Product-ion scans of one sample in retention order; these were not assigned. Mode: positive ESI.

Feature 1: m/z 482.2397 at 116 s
**TALL (> 25 %)** 193.0863 211.0968
**MEDIUM (5–25 %)** 167.0704 194.0892 177.0556 212.1008 105.0703 165.0914 209.0808
**SHORT (≤ 5 %)** 133.0654 149.0603 137.0600 151.0756

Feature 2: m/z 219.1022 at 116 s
**TALL (> 25 %)** 189.0912 174.0676 219.1018 201.0912 159.0806 131.0857
**MEDIUM (5–25 %)** 157.0648 141.0700 129.0701 169.0648 186.0677 175.0751 190.0945 158.0728

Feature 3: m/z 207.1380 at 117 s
**TALL (> 25 %)** 95.0859 123.0806 149.0960 119.0857 161.1324 207.1378
**MEDIUM (5–25 %)** 189.1272 121.1013 147.1166 107.0858 67.0548 165.1275 85.0653 123.1169

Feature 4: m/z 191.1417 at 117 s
**TALL (> 25 %)** 176.1182
**MEDIUM (5–25 %)** 191.1418 150.1026
**SHORT (≤ 5 %)** 177.1217

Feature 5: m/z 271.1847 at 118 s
**TALL (> 25 %)** 224.1393 198.1237 239.1625
**MEDIUM (5–25 %)** 225.1425 271.1843 238.1549 199.1272 192.1495 166.1339 240.1661 209.1520
**SHORT (≤ 5 %)** 164.1181

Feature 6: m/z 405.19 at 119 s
**TALL (> 25 %)** 167.0701
**MEDIUM (5–25 %)** 114.0915 163.0752 193.0856 161.0594 131.0493 107.0491 168.0739
**SHORT (≤ 5 %)** 181.0857

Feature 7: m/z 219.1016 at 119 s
**TALL (> 25 %)** 189.0909 174.0674 201.0908 219.1013 159.0804 131.0855
**MEDIUM (5–25 %)** 157.0649 141.0699 169.0645 129.0699 175.0749 186.0674 190.0944 170.0721

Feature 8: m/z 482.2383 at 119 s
**TALL (> 25 %)** 193.0858 211.0964
**MEDIUM (5–25 %)** 126.1028 167.0703 205.0862 212.1000 177.0547 105.0700 194.0891 179.0703 114.0917 133.0651 137.0594
**SHORT (≤ 5 %)** 151.0749

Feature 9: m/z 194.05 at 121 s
**TALL (> 25 %)** 194.0528 133.0284 178.0259
**MEDIUM (5–25 %)** 165.0546 137.0596 134.0317 149.0597 179.0292
**SHORT (≤ 5 %)** 166.0584 177.0543

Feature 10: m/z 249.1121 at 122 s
**TALL (> 25 %)** 249.1119 159.0804 187.0753 189.0911 204.0781 131.0856 161.0958
**MEDIUM (5–25 %)** 129.0700 231.1017 157.0649 171.0803 143.0855 216.0782 218.1300

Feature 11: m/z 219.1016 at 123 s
**TALL (> 25 %)** 189.0909 219.1012 174.0676 201.0910 131.0854 159.0803 192.9617
**MEDIUM (5–25 %)** 157.0646 129.0700 141.0697 175.0744 134.9558 150.9512 169.0645

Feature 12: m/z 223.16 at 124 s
**TALL (> 25 %)** 176.1180 191.1414
**MEDIUM (5–25 %)** 177.1216 150.1024 192.1450 62.0191 223.1634

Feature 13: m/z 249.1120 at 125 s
**TALL (> 25 %)** 249.1119 159.0802 187.0750 131.0853 204.0777 189.0907 161.0958 231.1013
**MEDIUM (5–25 %)** 129.0697 171.0800 157.0644 64.0113 203.1428 216.0782

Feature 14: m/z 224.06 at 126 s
**TALL (> 25 %)** 224.0631 208.0363 190.0258 163.0387 107.0493
**MEDIUM (5–25 %)** 209.0397 191.0297 135.0440 162.0308 207.0285 62.0191 177.1218 164.0421 195.0649

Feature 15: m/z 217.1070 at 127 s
**TALL (> 25 %)** 155.0701 111.0443 173.0807
**MEDIUM (5–25 %)** 217.1068 83.0496 101.0600 55.0549 89.0601 127.0754 129.0546 156.0736
**SHORT (≤ 5 %)** 85.0652 87.0445 89.0237

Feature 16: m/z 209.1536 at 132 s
**TALL (> 25 %)** 165.1273 203.9384
**MEDIUM (5–25 %)** 209.1534 121.1013 107.0856 151.1116 149.0960 109.0648 69.0340 149.1325 185.9277 123.0805 81.0340 95.0859

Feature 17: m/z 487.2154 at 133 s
**TALL (> 25 %)** 487.2145
**MEDIUM (5–25 %)** 335.0943
**SHORT (≤ 5 %)** 114.0918 336.0976 360.3020 355.1726

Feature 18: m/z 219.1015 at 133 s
**TALL (> 25 %)** 189.0909 174.0674 201.0909 219.1014 159.0802 131.0856
**MEDIUM (5–25 %)** 141.0697 157.0647 169.0646 175.0748 129.0699 186.0674 190.0944 192.9617

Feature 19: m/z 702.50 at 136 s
**TALL (> 25 %)** 701.4935 702.4965

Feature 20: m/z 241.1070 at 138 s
**TALL (> 25 %)** 241.1069 95.0859 153.0546
**MEDIUM (5–25 %)** 101.0237 163.0753 135.0804 123.0806 67.0549 181.0858
**SHORT (≤ 5 %)** 117.0700 139.0754 177.0909 141.0910 84.9602

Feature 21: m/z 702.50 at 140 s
**TALL (> 25 %)** 702.4965
**SHORT (≤ 5 %)** 64.0122 64.0160

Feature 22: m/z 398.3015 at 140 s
**TALL (> 25 %)** 246.1811 398.3015 228.1710 114.0915 72.0562 93.0702 107.0858 60.0563
**MEDIUM (5–25 %)** 210.1595 135.1167 81.0704 109.1015 71.0495 153.1275

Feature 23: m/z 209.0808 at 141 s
**TALL (> 25 %)** 55.0185 81.0703 177.0544 203.9382 135.0439 149.0596 145.0680 191.0700 72.0561 145.0284 121.0649 185.9278
**MEDIUM (5–25 %)** 209.0805 131.0490

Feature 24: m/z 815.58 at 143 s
**TALL (> 25 %)** 815.5811
**MEDIUM (5–25 %)** 63.9944
**SHORT (≤ 5 %)** 272.0239

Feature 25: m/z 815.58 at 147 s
**TALL (> 25 %)** 815.5800
**MEDIUM (5–25 %)** 63.9924
**SHORT (≤ 5 %)** 63.9961

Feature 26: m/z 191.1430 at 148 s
**TALL (> 25 %)** 191.1429
**MEDIUM (5–25 %)** 147.1167 121.0649 69.0704 173.1325 149.1325 133.1013 107.0858
**SHORT (≤ 5 %)** 135.0804 121.1012 93.0703 149.0959 135.1169 131.0856

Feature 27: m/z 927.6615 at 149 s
**TALL (> 25 %)** 927.6610
**SHORT (≤ 5 %)** 64.3605

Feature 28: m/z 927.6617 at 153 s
**TALL (> 25 %)** 927.6610
**SHORT (≤ 5 %)** 64.3637

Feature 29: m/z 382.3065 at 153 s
**TALL (> 25 %)** 60.0563 194.1650 135.1168 382.3062 93.0702 81.0703
**MEDIUM (5–25 %)** 212.1757 107.0857 364.2957 153.1273 71.0497 72.0562 114.0914 230.1862

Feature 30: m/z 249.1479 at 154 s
**TALL (> 25 %)** 249.1483
**MEDIUM (5–25 %)** 203.1429 231.1378
**SHORT (≤ 5 %)** 185.1326 161.0959 177.1273 163.1118 204.1458 135.0804 64.0762 121.0651 189.0913 232.1413 143.0854

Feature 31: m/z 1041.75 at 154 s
**TALL (> 25 %)** 1041.7476 1040.7452

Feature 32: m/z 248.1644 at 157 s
**TALL (> 25 %)** 248.1642 230.1537
**MEDIUM (5–25 %)** 125.0961 213.1268 124.0757 174.0911 188.1073 143.0855 110.0602 185.1323 231.1381 203.1425 188.1434 219.0802

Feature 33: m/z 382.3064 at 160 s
**TALL (> 25 %)** 60.0562 382.3062 93.0701
**MEDIUM (5–25 %)** 212.1755 135.1166 107.0857 230.1859 153.1271 81.0702 71.0496 194.1652 85.0652 72.0560 114.0914

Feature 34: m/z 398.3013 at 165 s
**TALL (> 25 %)** 140.1180 98.0966
**MEDIUM (5–25 %)** 278.2221 60.0562 366.2744 298.2481
**SHORT (≤ 5 %)** 72.0561 81.0703 322.2482

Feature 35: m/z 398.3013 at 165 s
**TALL (> 25 %)** 140.1180 98.0966
**MEDIUM (5–25 %)** 278.2222 60.0562 141.1214 72.0561
**SHORT (≤ 5 %)** 81.0702 123.0916 298.2483 279.2255

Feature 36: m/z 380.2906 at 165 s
**TALL (> 25 %)** 380.2901 60.0562 151.1114 210.1599 93.0702
**MEDIUM (5–25 %)** 107.0857 81.0703 135.1168 114.0910 109.0647 212.1759 71.0496 109.1011 123.1168

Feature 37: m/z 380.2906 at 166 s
**TALL (> 25 %)** 380.2902 151.1115 60.0562
**MEDIUM (5–25 %)** 114.0914 210.1598 107.0857 109.0649 63.9883 93.0702 81.0703 123.1169 69.0340 135.1167 362.2796

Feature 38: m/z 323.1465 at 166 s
**TALL (> 25 %)** 323.1463
**MEDIUM (5–25 %)** 114.0912
**SHORT (≤ 5 %)** 295.9633 72.9531 94.9627 228.8038 93.0702

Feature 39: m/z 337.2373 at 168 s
**TALL (> 25 %)** 319.2264 151.1116 283.2050 95.0858
**MEDIUM (5–25 %)** 109.1011 191.1062 301.2157 337.2362 111.1167 320.2293 209.1164 123.1166 114.0911 225.1630

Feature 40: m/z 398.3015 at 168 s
**TALL (> 25 %)** 140.1180 114.0914 98.0966 228.1707
**MEDIUM (5–25 %)** 60.0562 64.0600 366.2741 398.3022 196.1434 278.2223 81.0701 322.2486 93.0701 72.0560

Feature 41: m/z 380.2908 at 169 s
**TALL (> 25 %)** 380.2903 228.1703 151.1117 210.1601 81.0703 72.0561 60.0563 362.2797 107.0857 63.9482 93.0701
**MEDIUM (5–25 %)** 135.1165 109.1014 114.0913

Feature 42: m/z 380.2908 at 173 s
**TALL (> 25 %)** 228.1704 72.0561 107.0857 93.0702 380.2904 210.1597
**MEDIUM (5–25 %)** 60.0563 81.0703 109.1014 150.1275 133.1011 135.1167 79.0547 95.0858

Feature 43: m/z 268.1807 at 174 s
**TALL (> 25 %)** 74.0969 195.0914
**MEDIUM (5–25 %)** 268.1806 175.1225

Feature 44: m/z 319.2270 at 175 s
**TALL (> 25 %)** 243.1741 143.0854 185.1321 225.1635 131.0855 283.2056 145.1014 183.1167 81.0702 189.1267 319.2265 95.0858
**MEDIUM (5–25 %)** 63.9849 169.1008

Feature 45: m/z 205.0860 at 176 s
**TALL (> 25 %)** 145.0647 173.0596 117.0700
**MEDIUM (5–25 %)** 155.0603 190.0623 115.0544 161.0597 205.0857
**SHORT (≤ 5 %)** 146.0680 174.0629

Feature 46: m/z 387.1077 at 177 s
**TALL (> 25 %)** 162.0674 131.0491 337.0703 114.0916 207.0287
**MEDIUM (5–25 %)** 145.0645 130.0409 147.0436 209.0446 161.0593 137.0593 163.0721 150.0674
**SHORT (≤ 5 %)** 133.0645

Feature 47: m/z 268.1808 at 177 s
**TALL (> 25 %)** 74.0969 195.0914
**MEDIUM (5–25 %)** 175.1230 268.1816

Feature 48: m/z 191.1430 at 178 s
**TALL (> 25 %)** 191.1427 133.1010 173.1322 107.0857 109.1013 121.1012 135.0802 131.0854
**MEDIUM (5–25 %)** 149.1322 147.1164 71.0497 105.0701 123.0805 145.1012

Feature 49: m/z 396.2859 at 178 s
**TALL (> 25 %)** 364.2588 72.0561
**MEDIUM (5–25 %)** 228.1711 114.0914 109.1013 212.1392 60.0562 112.0868 140.1178 93.0702 110.0726 365.2633 396.2861 107.0858

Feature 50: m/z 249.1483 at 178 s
**TALL (> 25 %)** 249.1480 203.1428 231.1377
**MEDIUM (5–25 %)** 189.1273 161.0959 185.1321 151.1116 147.0800 161.1325 213.1268 119.0857 143.0851 189.0907 133.1011

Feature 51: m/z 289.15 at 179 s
**TALL (> 25 %)** 195.0915
**MEDIUM (5–25 %)** 289.1522 196.0949 94.0654

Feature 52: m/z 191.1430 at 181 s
**TALL (> 25 %)** 191.1427 133.1011 173.1324 107.0856 149.1324 69.0340 121.1013 131.0854
**MEDIUM (5–25 %)** 145.1009 109.1013 135.1169 135.0800 81.0703 147.1169

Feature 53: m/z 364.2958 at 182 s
**TALL (> 25 %)** 60.0562 194.1650 93.0702 81.0703 135.1167
**MEDIUM (5–25 %)** 346.2852 107.0856 364.2955 328.2743 212.1755 72.0561 109.1012 95.0856
**SHORT (≤ 5 %)** 195.1684

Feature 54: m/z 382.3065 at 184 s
**TALL (> 25 %)** 60.0562 212.1755 382.3055
**MEDIUM (5–25 %)** 135.1168 81.0704 69.0703 71.0497 93.0701 114.0916 107.0856 72.0560 153.1270 230.1862 221.0808

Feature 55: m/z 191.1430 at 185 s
**TALL (> 25 %)** 191.1429 173.1322
**MEDIUM (5–25 %)** 133.1012 107.0855 121.1014 135.0804 95.0859 149.0960 105.9632 131.0854 145.1009 149.1324 147.1163 81.0703

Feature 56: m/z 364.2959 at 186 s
**TALL (> 25 %)** 60.0563 93.0702 194.1649 107.0857
**MEDIUM (5–25 %)** 135.1168 212.1754 364.2953 81.0703 346.2845 72.0562 109.1013 95.0858 69.0705
**SHORT (≤ 5 %)** 79.0547

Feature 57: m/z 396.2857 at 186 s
**TALL (> 25 %)** 364.2586 112.0871 280.2015 72.0561 154.1336 338.2434 114.0916 60.0562 396.2844
**MEDIUM (5–25 %)** 93.0702 109.1014 228.1697 236.1759 346.2496

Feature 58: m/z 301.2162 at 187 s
**TALL (> 25 %)** 301.2161 137.0960 283.2059 199.1481 95.0860 107.0856 119.0859 93.0703 243.1751
**MEDIUM (5–25 %)** 157.1017 105.0703 145.1011 185.1326 135.1165

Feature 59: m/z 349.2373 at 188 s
**TALL (> 25 %)** 81.0703 93.0702 133.1011 109.0648 95.0857 145.1012 105.0702 119.0854 67.0546 121.1011 147.1164 79.0547 107.0858 159.1165

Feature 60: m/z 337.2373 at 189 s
**TALL (> 25 %)** 95.0859 151.1117 81.0703 283.2047 301.2161 191.1065 319.2261 109.1012 123.1170 111.1172 209.1166 69.0704
**MEDIUM (5–25 %)** 265.1940 225.1637

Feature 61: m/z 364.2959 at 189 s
**TALL (> 25 %)** 60.0563 93.0702 194.1650 107.0857 85.0652 212.1757 135.1168
**MEDIUM (5–25 %)** 364.2957 72.0561 81.0704 346.2851 95.0859 109.1014 79.0548

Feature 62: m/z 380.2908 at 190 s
**TALL (> 25 %)** 348.2642 330.2536 196.1442 60.0562 109.1013
**MEDIUM (5–25 %)** 110.0727 194.1651 93.0702 212.1755 137.0959 81.0703 135.1167 349.2674 72.0561

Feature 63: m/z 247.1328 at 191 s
**TALL (> 25 %)** 247.1326 201.1273
**MEDIUM (5–25 %)** 177.0909 176.0831 159.0804 189.0902 229.1218 131.0855
**SHORT (≤ 5 %)** 81.0704 173.1327 202.1306 110.0714 187.1121 159.1169

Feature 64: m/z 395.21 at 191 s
**TALL (> 25 %)** 98.0967 311.1170
**MEDIUM (5–25 %)** 233.1535 182.1538
**SHORT (≤ 5 %)** 187.1479 312.1199

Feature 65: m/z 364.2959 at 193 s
**TALL (> 25 %)** 60.0562 93.0702 107.0857 212.1755
**MEDIUM (5–25 %)** 364.2952 135.1167 95.0858 109.1013 85.0652 79.0547 194.1648 97.0650 72.0560 81.0704

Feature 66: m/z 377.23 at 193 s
**TALL (> 25 %)** 377.2295
**MEDIUM (5–25 %)** 98.0965 64.0026 64.0064
**SHORT (≤ 5 %)** 182.1547 114.0912 208.1430 151.1115 69.0965 87.0788 105.0309 72.0562

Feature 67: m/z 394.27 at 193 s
**TALL (> 25 %)** 98.0967 311.1168
**MEDIUM (5–25 %)** 182.1538
**SHORT (≤ 5 %)** 233.1535

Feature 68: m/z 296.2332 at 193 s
**TALL (> 25 %)** 140.1181 98.0967
**MEDIUM (5–25 %)** 126.1026 196.1806 154.1337 112.0871
**SHORT (≤ 5 %)** 60.0563 84.0811 123.0917 72.0561

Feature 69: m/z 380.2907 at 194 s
**TALL (> 25 %)** 140.1181 98.0967 348.2642
**MEDIUM (5–25 %)** 60.0563 212.1757 196.1442 109.1013 93.0702 72.0561 330.2533 194.1649 81.0703 380.2907 110.0725

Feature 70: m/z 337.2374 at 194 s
**TALL (> 25 %)** 135.0803 107.0857 121.1012 337.2363 95.0858 135.1166 147.1166 109.1012 81.0703 149.0961
**MEDIUM (5–25 %)** 151.1116 133.1011 123.1169 159.1166

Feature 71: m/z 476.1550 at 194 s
**TALL (> 25 %)** 138.0547 255.0647 126.0548 144.0658
**MEDIUM (5–25 %)** 168.0658 273.0751
**SHORT (≤ 5 %)** 114.0915 186.0755 84.0447

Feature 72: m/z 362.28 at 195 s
**TALL (> 25 %)** 362.2802 344.2690 151.1113 210.1595 60.0563 93.0701 107.0857 109.0648 81.0702 123.1167 69.0340 72.0562
**MEDIUM (5–25 %)** 109.1014 194.1656

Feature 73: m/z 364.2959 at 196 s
**TALL (> 25 %)** 60.0563 93.0703 107.0859 364.2956
**MEDIUM (5–25 %)** 194.1651 212.1758 135.1168 109.1014 81.0704 72.0562 85.0653 346.2852 95.0859 79.0548

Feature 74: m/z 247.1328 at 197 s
**TALL (> 25 %)** 205.1222 163.0752
**MEDIUM (5–25 %)** 247.1326 206.1259 201.1275 187.1114 205.0858 159.0804 187.0755
**SHORT (≤ 5 %)** 177.0907 224.9276

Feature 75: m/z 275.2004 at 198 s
**TALL (> 25 %)** 275.2003 133.1011 105.0700 119.0855 147.1167 91.0545 107.0859 81.0704 145.1013 93.0703 95.0858
**MEDIUM (5–25 %)** 69.0703 131.0856 161.1322

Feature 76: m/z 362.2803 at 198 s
**TALL (> 25 %)** 362.2797 60.0563 151.1115 210.1600 107.0857 93.0702 109.0650 81.0703 69.0340
**MEDIUM (5–25 %)** 123.1171 133.1011 109.1013 344.2695 194.1654

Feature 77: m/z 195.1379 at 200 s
**TALL (> 25 %)** 81.0703 93.0702 135.1168 67.0548 133.1012 95.0858 107.0857 79.0547 91.0546
**MEDIUM (5–25 %)** 159.1167 149.1324 195.1379 69.0705 177.1273

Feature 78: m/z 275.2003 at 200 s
**TALL (> 25 %)** 133.1012 105.0702 119.0857 275.2003 147.1167 91.0546 81.0704 107.0858 93.0702 95.0859 67.0548 79.0547 145.1011
**MEDIUM (5–25 %)** 131.0855

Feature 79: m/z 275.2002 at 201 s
**TALL (> 25 %)** 133.1010 275.2001 105.0700 119.0856 147.1167 91.0546 81.0703 107.0856 93.0702 67.0548 131.0853 95.0857 145.1010
**MEDIUM (5–25 %)** 79.0547

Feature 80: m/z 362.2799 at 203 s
**TALL (> 25 %)** 362.2797 344.2691
**MEDIUM (5–25 %)** 151.1116 107.0857 212.1755 93.0702 60.0562 280.2013 302.2473 72.0561 109.0650 125.0961 81.0703 210.1598

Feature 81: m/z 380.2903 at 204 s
**TALL (> 25 %)** 140.1179 348.2635 98.0966
**MEDIUM (5–25 %)** 60.0562 278.2223 196.1439 93.0701 81.0703 347.2512 380.2901 228.1701 72.0561 109.1012 212.1748

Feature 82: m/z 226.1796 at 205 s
**TALL (> 25 %)** 180.1742 83.0859 81.0702 95.0857 163.1477 97.1014 107.0856 121.1011 226.1794 69.0704
**MEDIUM (5–25 %)** 93.0701 67.0547 55.0548 111.0804

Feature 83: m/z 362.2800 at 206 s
**TALL (> 25 %)** 362.2796
**MEDIUM (5–25 %)** 151.1116 107.0857 60.0562 344.2693 210.1597 93.0702 81.0703 320.2579 109.0648 64.0176 125.0961 302.2478
**SHORT (≤ 5 %)** 109.1012

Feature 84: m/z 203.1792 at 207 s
**TALL (> 25 %)** 147.1166 203.1791 109.1012 133.1010 95.0857 119.0855 105.0699 107.0856
**MEDIUM (5–25 %)** 84.9601 81.0702 161.1320 121.1009 93.0702 91.0546

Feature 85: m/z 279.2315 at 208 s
**TALL (> 25 %)** 81.0703 95.0858 67.0547 149.0231 109.1012 121.1010 93.0701 107.0857 69.0704 135.1168 123.1167
**MEDIUM (5–25 %)** 279.2290 147.1166 83.0858

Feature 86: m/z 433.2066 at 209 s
**TALL (> 25 %)** 155.0700
**MEDIUM (5–25 %)** 111.0441 173.0807 217.1066 83.0496 127.0753 55.0549 156.0731

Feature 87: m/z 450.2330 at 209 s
**TALL (> 25 %)** 155.0700
**MEDIUM (5–25 %)** 173.0807 217.1068 111.0440 433.2056

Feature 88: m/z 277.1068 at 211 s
**TALL (> 25 %)** 235.0597 207.0647 277.1065
**MEDIUM (5–25 %)** 259.0960 64.0030 189.0541 236.0628 231.1016
**SHORT (≤ 5 %)** 208.0685 219.0652 241.0859

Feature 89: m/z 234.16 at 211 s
**TALL (> 25 %)** 234.1566 215.1427 145.1010
**MEDIUM (5–25 %)** 173.0958 187.1478 216.1463 190.0986 146.1044 188.1509 173.1316
**SHORT (≤ 5 %)** 191.1054 174.0995 161.0954 143.0853

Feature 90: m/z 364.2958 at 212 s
**TALL (> 25 %)** 60.0563 111.0806 93.0702 364.2953 212.1755 81.0704 196.1806
**MEDIUM (5–25 %)** 107.0858 194.1651 135.1166 59.0498 69.0704 72.0562 346.2844

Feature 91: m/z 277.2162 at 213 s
**TALL (> 25 %)** 93.0702 81.0703 277.2159 107.0858 67.0548 95.0858 79.0546 121.1012 135.1169 235.0602 71.0861 109.1013 111.0808 69.0704

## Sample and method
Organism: Euphorbiaceae
Instrument: Q-Exactive Plus
Study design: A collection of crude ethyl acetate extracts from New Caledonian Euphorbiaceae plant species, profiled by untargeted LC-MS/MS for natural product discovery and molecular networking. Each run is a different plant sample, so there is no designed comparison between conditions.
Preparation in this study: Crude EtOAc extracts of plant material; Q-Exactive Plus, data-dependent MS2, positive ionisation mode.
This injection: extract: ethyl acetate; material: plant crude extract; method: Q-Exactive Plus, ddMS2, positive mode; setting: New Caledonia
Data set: New Caledonian Euphorbiaceae part1
